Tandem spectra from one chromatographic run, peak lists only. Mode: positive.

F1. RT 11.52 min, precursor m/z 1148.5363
226.950 13
751.530 19
752.497 11
808.572 27
809.579 13
810.597 100
811.608 49
812.606 14
878.541 13
878.594 17

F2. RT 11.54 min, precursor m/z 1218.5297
226.956 21
751.504 11
751.532 14
808.567 15
808.600 15
810.596 100
811.597 55
812.591 14
812.627 13
878.589 33

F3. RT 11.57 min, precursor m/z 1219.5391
226.950 15
751.535 13
808.589 15
809.608 12
810.494 18
810.605 100
811.598 58
812.587 22
878.602 26
879.587 13

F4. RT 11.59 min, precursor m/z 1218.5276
226.952 30
430.915 10
749.503 11
751.530 10
808.556 18
810.595 100
811.594 41
812.606 13
878.578 36
946.581 12

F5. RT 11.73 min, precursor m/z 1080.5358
146.984 21
226.952 15
627.530 13
751.519 20
752.520 10
808.596 20
809.586 10
810.599 100
811.601 46
812.616 15

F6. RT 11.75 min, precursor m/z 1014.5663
146.986 32
627.520 17
628.544 9
751.517 21
752.535 11
808.580 15
809.580 9
810.605 100
811.602 49
812.592 13

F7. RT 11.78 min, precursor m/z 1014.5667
146.984 29
627.532 18
628.529 9
751.536 31
752.533 10
808.570 16
810.469 9
810.598 100
811.604 61
812.596 18

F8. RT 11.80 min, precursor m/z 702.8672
158.967 24
184.073 2
226.883 2
226.953 100
227.954 5
294.942 7
298.035 3
362.924 11
364.934 2

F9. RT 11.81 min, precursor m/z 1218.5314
226.955 22
362.924 13
808.579 14
810.598 100
811.603 65
812.612 24
878.601 44
879.540 14
879.594 29
946.580 16

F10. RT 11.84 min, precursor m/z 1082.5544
226.951 10
808.579 16
809.579 10
810.598 100
811.608 41
812.604 13
878.529 11
878.587 17
879.565 9
879.602 11

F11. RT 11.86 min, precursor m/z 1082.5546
226.948 9
430.917 8
808.474 7
808.583 13
809.563 10
810.600 100
811.602 45
812.613 10
878.600 21
879.590 13

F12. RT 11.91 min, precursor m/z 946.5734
146.983 88
605.544 15
627.523 46
628.540 15
751.528 56
752.527 24
808.583 17
810.592 100
811.598 53
812.605 12

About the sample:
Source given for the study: animalia
Mass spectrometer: maXis
Preparation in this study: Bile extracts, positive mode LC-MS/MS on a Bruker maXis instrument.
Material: bile
Method: positive mode LC-MS/MS, maXis
Data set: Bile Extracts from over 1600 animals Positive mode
